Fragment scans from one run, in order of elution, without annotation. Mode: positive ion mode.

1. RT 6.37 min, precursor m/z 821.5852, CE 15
strong (>30%): 806.266 754.185 777.388 581.445 184.073 538.739 407.223 683.316 705.201 786.896 110.073 120.080 819.734 121.082 70.064 576.301 697.263 136.075 252.092 251.149 770.736 679.328 219.093 389.721 780.360 791.385 520.268 93.033 720.652 601.596 618.260 652.974 708.377 187.140 210.040 641.785

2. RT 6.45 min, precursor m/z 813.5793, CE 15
strong (>30%): 120.081 590.685 729.773 700.091 136.076 703.740 809.430 562.283 757.335 129.104 753.593 785.760 703.355 772.369 285.131 84.046 611.268 110.060 119.049 394.202 106.012 502.744 710.843 781.125 571.803 766.346 604.341 697.306 808.064 307.145 174.131 209.102 261.159 486.226 695.673 776.704

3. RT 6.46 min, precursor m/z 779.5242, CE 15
strong (>30%): 184.074
medium (5-30%): 703.965 125.000 743.384 110.075 86.096 112.087 522.298 429.185 399.113 665.266 664.818 651.363 638.532 195.078
weak (<5%): 594.298 687.848 120.080 334.149 567.310 695.354 377.210 577.526 584.235 413.179 752.410 760.382 184.211 519.629 383.887 679.635 371.203 595.462 638.361 84.043 533.811

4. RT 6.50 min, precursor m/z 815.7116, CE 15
strong (>30%): 364.700 188.076
medium (5-30%): 84.081 498.393 379.337 411.196 456.175 195.078 329.124 785.393 496.797 540.796 755.573 368.366 786.707 804.347 110.073 810.211 804.430 136.073 272.785 131.083 762.359 757.479 531.316 473.262 57.899 140.073 704.938 741.038 136.088 340.227 671.852 798.493 804.414 352.127

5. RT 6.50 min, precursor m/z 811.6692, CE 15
strong (>30%): 761.424 759.249 651.424 807.855 751.985 242.953 790.690 683.696 785.979 136.074 643.555 129.106 667.091 697.616 758.223 120.082 649.369 788.875 804.643 747.976 583.215 576.035 778.051
medium (5-30%): 786.900 184.075 792.197 279.099 469.875 578.353 518.224 677.661 785.631 370.199 751.865 110.073 335.159

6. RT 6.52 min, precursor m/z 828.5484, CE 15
strong (>30%): 645.483 828.544 334.326 646.492 826.391 769.470
medium (5-30%): 806.141 741.665 770.480 647.481 769.502 672.521 184.077 711.433 822.419 120.080 86.096 225.152 789.347 794.283 741.736 771.489 645.503 796.147 168.105 369.657 771.734 775.033 757.305 778.787 825.158 377.854 726.900 279.109 778.363 548.454

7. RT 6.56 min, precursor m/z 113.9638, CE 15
strong (>30%): 88.245 84.334

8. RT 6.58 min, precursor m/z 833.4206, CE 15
strong (>30%): 184.072
medium (5-30%): 803.593 797.730 603.063 645.896 431.760 777.000 793.274 735.876 824.235 349.109 794.394 485.915 592.325 793.771 713.641 738.389 185.076 701.922 304.168 661.610 644.647 86.096 535.285 587.261 607.714 672.761 124.999 156.079 303.036 791.198 795.735 800.769 215.094 504.347 604.932

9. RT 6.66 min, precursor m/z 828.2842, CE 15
strong (>30%): 769.476 790.264 645.491 645.475 252.082 184.074 790.762 807.226 647.491
medium (5-30%): 695.674 745.401 819.900 646.494 120.079 678.947 196.062 620.968 332.135 411.227 621.001 371.729 607.339 86.097 147.987 488.136 728.370 258.163 361.167 425.705 312.169 765.511 525.258 618.309 269.128 623.526 146.983

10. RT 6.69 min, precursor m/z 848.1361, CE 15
strong (>30%): 844.016 806.333 846.555 845.081 88.108 808.706 88.119 678.461 787.063 737.442 128.884 103.858 388.112 70.880 823.340 831.592 60.072 846.118 784.414 813.584 805.657 822.515 358.068
medium (5-30%): 179.876 721.067 833.554 68.919 198.086 807.220 136.076 62.929 823.393 66.030 71.012 50.952 673.496

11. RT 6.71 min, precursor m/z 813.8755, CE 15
strong (>30%): 257.725 785.140 809.017 708.682 786.462
medium (5-30%): 433.355 360.376 795.414 685.353 742.068 742.016 450.230 718.519 488.757 176.085 791.773 370.918 798.525 624.329 753.236 811.418 521.294 530.981 811.468 217.086 224.119 611.985 70.067 161.095 481.225 755.862 323.175 521.313 566.588 617.255 131.084

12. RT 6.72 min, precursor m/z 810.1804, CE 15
strong (>30%): 184.072 713.065
medium (5-30%): 806.322 807.842 184.077 550.558 120.080 110.072 789.580 761.913 124.999 136.077 689.929 718.317 742.099 549.292 600.234 527.771 758.013 205.131 399.201 623.325 526.351 804.017 312.109 504.378 787.351 521.876 419.308 437.203 803.395 513.188 227.155 416.195 385.177 691.815

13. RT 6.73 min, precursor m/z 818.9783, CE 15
strong (>30%): 153.165 807.511 628.179 815.995 672.358 638.818 207.064 618.581 168.088 779.191 176.109 187.145 610.322 765.056 112.088 768.309 669.847 304.182 478.104 635.847 705.326 784.946 802.876 130.067 378.163 588.243 711.028
medium (5-30%): 298.135 412.311 224.117 526.271 138.054 303.166 662.326 689.753 721.599

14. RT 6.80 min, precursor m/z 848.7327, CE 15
strong (>30%): 120.082 84.081 807.420 664.852 579.324 834.438 559.778 706.749 785.384 787.612 779.348 691.683 258.140 833.156 503.353 844.393 682.098 818.656 595.296 136.076 197.127 675.330 392.686 607.219 668.284 520.793 206.081 528.252 829.422 171.076 185.081 412.214 816.066 846.390
medium (5-30%): 137.079 557.267

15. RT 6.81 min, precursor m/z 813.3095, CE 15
strong (>30%): 752.879 619.957 787.600 376.233 598.566 635.987 718.110 136.076 706.700 695.340 183.112 763.295 744.363 226.123 721.367 411.894 129.102 416.198 493.127 706.331 709.515 173.077 645.791 764.881 340.164 120.078 355.671 253.075 731.860 578.763 647.676 495.210 806.355 184.075 699.256 117.055

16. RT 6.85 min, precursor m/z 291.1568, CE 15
strong (>30%): 155.960 231.253 103.976 175.081
medium (5-30%): 231.863 215.838 264.114 225.023 291.156 167.069 84.005 134.880 174.940 98.975 163.111 277.806 144.867 209.084 134.888

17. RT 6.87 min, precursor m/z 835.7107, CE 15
strong (>30%): 710.787 661.795 793.403 375.122 767.268 799.899 772.377 230.124 184.074 796.028 798.225 389.220 557.346 774.875 565.351 86.060 555.187 807.329 175.117 183.062 702.711 762.006 475.266 529.230 825.707 281.078 646.294 790.438 185.078 784.907 805.233 131.081 651.128 652.602 745.331 203.119

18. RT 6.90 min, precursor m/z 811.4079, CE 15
strong (>30%): 791.893 762.812 802.906 703.723 751.446 251.102 803.649 593.322 120.081 300.008 801.186 715.649 728.392 809.536 425.243 129.067 508.248 544.870 570.587 487.297 678.606 184.069 386.262 250.081 723.521 708.848 726.152 799.592 102.054 129.101 296.132 639.475 775.686 322.135 136.076 534.760

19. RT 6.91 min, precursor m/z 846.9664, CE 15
strong (>30%): 793.394 120.083 86.096 710.230 770.885 735.873 818.456 844.111 833.163 526.807 797.913 446.177 790.834 817.802 806.036 815.409 645.647 577.294 653.722 666.025 806.610 260.107 810.242 681.297 547.450 818.231 174.092 557.564 664.361 845.430 674.676 84.045 233.123 841.913 322.187 498.232

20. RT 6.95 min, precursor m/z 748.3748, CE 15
strong (>30%): 630.334 687.860 345.135 86.096 136.078 292.130 746.857 633.230 226.154 103.053 597.805 724.393 510.201 185.093 437.288
medium (5-30%): 240.113 426.745 561.377 239.116 532.317 588.315 605.810 531.276 582.776 227.127 437.083 745.847 297.790 527.329 272.092 488.262 536.718 714.839 257.131 342.308 370.079

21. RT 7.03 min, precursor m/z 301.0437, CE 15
strong (>30%): 301.042 104.124 78.086 74.094 87.874 70.965 51.951 60.068 115.838 70.935 73.886
medium (5-30%): 192.124 84.030 79.040 96.072 188.840 276.321 167.995 71.939 240.212 56.065 120.115 87.025 277.030 54.994 203.192 115.143 255.997 286.978 155.167 196.189 209.031 291.231 272.909 283.261 218.125

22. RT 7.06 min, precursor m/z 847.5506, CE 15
strong (>30%): 801.655 615.220 844.941 758.956 790.896 347.379 670.328 457.704 812.265 772.150 733.048 759.514 520.999 126.058 609.990 638.305 100.902 642.256 584.745 629.230
medium (5-30%): 107.127 561.797 688.327 742.856 771.048 215.267 323.162 693.840 774.647 831.412 72.081 222.048 776.096 810.373 159.093 446.204

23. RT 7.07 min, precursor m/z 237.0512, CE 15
strong (>30%): 132.904 135.082 150.915 135.015 136.023 162.037 149.028 173.035
medium (5-30%): 181.000 187.048 133.911 186.776 133.916 107.084 106.952 148.021 169.079 164.033 193.098 156.892 189.010 124.904 151.919 204.065 204.175 109.009 163.038 83.963 175.043 179.918 164.046 216.009 150.035 158.024 149.908 218.926

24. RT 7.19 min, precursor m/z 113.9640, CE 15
strong (>30%): 65.648

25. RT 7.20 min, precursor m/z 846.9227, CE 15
strong (>30%): 706.714 790.912 810.285 841.647 823.423 767.154 468.245 813.599 541.441 102.057 794.725 835.311 297.024 775.708 386.230 658.350 413.226 570.303 845.342 243.083 702.866 176.070 679.813 355.176 763.911 784.394 317.113 506.792 623.734 386.146 816.063 262.959 332.938 635.083 266.135 512.299

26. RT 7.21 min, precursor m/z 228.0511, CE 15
strong (>30%): 132.904 162.120 167.994 107.108 128.066 148.990 129.070 154.979 117.056
medium (5-30%): 161.027 216.825 143.091

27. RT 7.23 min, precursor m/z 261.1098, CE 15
strong (>30%): 65.079 66.033 194.184 53.992 98.858 165.018 90.043 80.876 261.111 99.869 134.975 92.130 128.870 151.924
medium (5-30%): 107.931 235.098 220.952 144.941 130.010 230.818 69.993 189.054 87.929 118.083 152.101 213.059 62.027 179.918 166.079 191.106 231.113 163.046 99.948 152.075 133.909 173.969

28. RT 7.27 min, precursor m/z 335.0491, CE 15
strong (>30%): 281.153 194.106 198.143 206.056 237.163 77.040 203.175 186.141 291.026 147.115 231.240 162.997 168.079 295.196 292.840 184.118 224.025 180.095 223.143 231.838 296.909 185.129 207.036 233.826 293.157 317.339 107.086 265.143 110.106 157.098 205.103 229.118 275.064 299.953
medium (5-30%): 109.065 117.963

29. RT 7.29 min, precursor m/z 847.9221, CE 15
strong (>30%): 653.322 789.779 611.273 645.808 120.082 665.352 462.701 743.943 655.245 195.074 571.287 759.062 778.350 168.116 100.095 837.455 84.043 199.067 394.141 623.321 791.370 702.878 170.050 470.188 623.939 743.662 773.880 790.373 72.080 351.200 795.362 682.278 694.053 791.336
medium (5-30%): 473.724 757.396

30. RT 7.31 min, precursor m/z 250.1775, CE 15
strong (>30%): 149.906 59.021 167.918 73.880 70.080 221.803 132.902 150.913 68.061 172.074 55.074 155.037 218.802 132.887 218.221 205.117 158.019 152.086 149.051
medium (5-30%): 84.899 61.990 149.925 186.928 64.072 133.912 215.921 227.774 166.795 189.072 116.132 185.886 168.920 180.092 60.888 171.857 210.246

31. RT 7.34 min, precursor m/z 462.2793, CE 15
strong (>30%): 462.279
medium (5-30%): 337.259 193.067
weak (<5%): 183.116 259.147 297.877 256.053 124.998 347.785 294.236 265.104 416.808 120.852 191.079 128.106 438.518 231.110 246.104 145.100 216.886 91.053 161.096 397.924 143.085 262.872 154.027 211.158 235.153 262.052 175.041 341.303 372.700 375.254 208.058 313.030 338.261

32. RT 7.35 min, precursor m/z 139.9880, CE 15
strong (>30%): 115.056

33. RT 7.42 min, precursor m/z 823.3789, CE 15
strong (>30%): 635.591 673.024 253.100 799.466 327.146 86.095 391.158
medium (5-30%): 184.073 534.177 688.187 636.260 665.754 70.029 237.136 556.255 777.886 796.467 581.279 764.853 755.460 644.348 723.400 140.049 195.087 492.203 599.350 156.968 223.123 432.171 123.095 414.196 346.815 349.013 395.191 449.747 563.285

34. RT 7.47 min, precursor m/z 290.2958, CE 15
strong (>30%): 123.083 255.959 193.087 88.077 290.295 236.117 77.042 131.989 119.140 275.156 185.043 161.098 251.093 112.900 154.066 216.127 205.940 226.872 184.900 137.010 123.908 124.019 131.069 185.135 199.829 57.935 87.018 220.924 248.021
medium (5-30%): 123.010 200.955 231.127 231.862 257.028 71.087 162.951

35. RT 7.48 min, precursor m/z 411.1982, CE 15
strong (>30%): 411.197
medium (5-30%): 131.086 244.907 258.310 180.868 300.773 146.075 216.096 171.119 149.098 269.101 200.086 199.042 329.092 260.825 265.112 312.291 357.206 164.154 226.245 163.020 366.234 231.915 268.820 159.035 94.075 351.972 201.166 142.076 158.081 211.867 298.171 372.128 217.862 355.038 178.916

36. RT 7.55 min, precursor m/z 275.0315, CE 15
strong (>30%): 167.921 154.078 133.100 142.079 145.100 186.913 132.904 187.008 201.046 191.941 218.050 172.992 227.115 207.125 157.104 128.061 152.062 235.972 203.142 156.890 195.913 97.066 138.014 77.873 158.974 168.927 149.911 157.098
medium (5-30%): 55.055 108.046 163.004 173.908 195.907

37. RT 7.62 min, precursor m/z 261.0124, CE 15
strong (>30%): 182.917
medium (5-30%): 245.156 167.028 223.917 218.100 108.092 218.079 134.068 203.038 133.910 205.076 134.099 110.972 184.897 140.918 114.862 105.071 93.033 120.082 234.117 68.059 199.094
weak (<5%): 156.173 229.147 136.019 137.026 156.980 222.167 193.931 182.973 117.071 178.909

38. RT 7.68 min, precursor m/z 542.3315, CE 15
strong (>30%): 542.337
medium (5-30%): 350.304 184.073 538.260 417.081 429.064 89.081 509.288 516.190
weak (<5%): 498.216 320.670 369.154 481.116 527.089 199.094 261.098 514.287 281.229 359.212 361.057 206.985 415.767 485.387 525.323 195.826 225.227 243.945 228.070 387.935 535.707 165.170 224.103 318.031 331.171 116.061 287.183

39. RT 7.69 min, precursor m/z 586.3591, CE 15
strong (>30%): 586.353 586.366 184.074
medium (5-30%): 104.108 426.505 584.680 567.313 579.503 520.385 555.128 565.184
weak (<5%): 567.332 114.123 550.321 568.327 407.830 207.029 84.047 421.843 280.291 345.230 352.734 140.068 286.909 222.999 569.254 449.900 219.067 144.077 366.772 475.000 524.312 117.092 203.815 451.003 455.074

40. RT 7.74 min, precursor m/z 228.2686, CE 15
strong (>30%): 128.059 149.141 209.955 143.944 147.951 116.109 148.902 91.042 177.023 145.899 79.052 81.070 199.153 128.065 129.895 144.925 171.112 205.940

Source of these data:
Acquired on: Waters SYNAPT G2-S
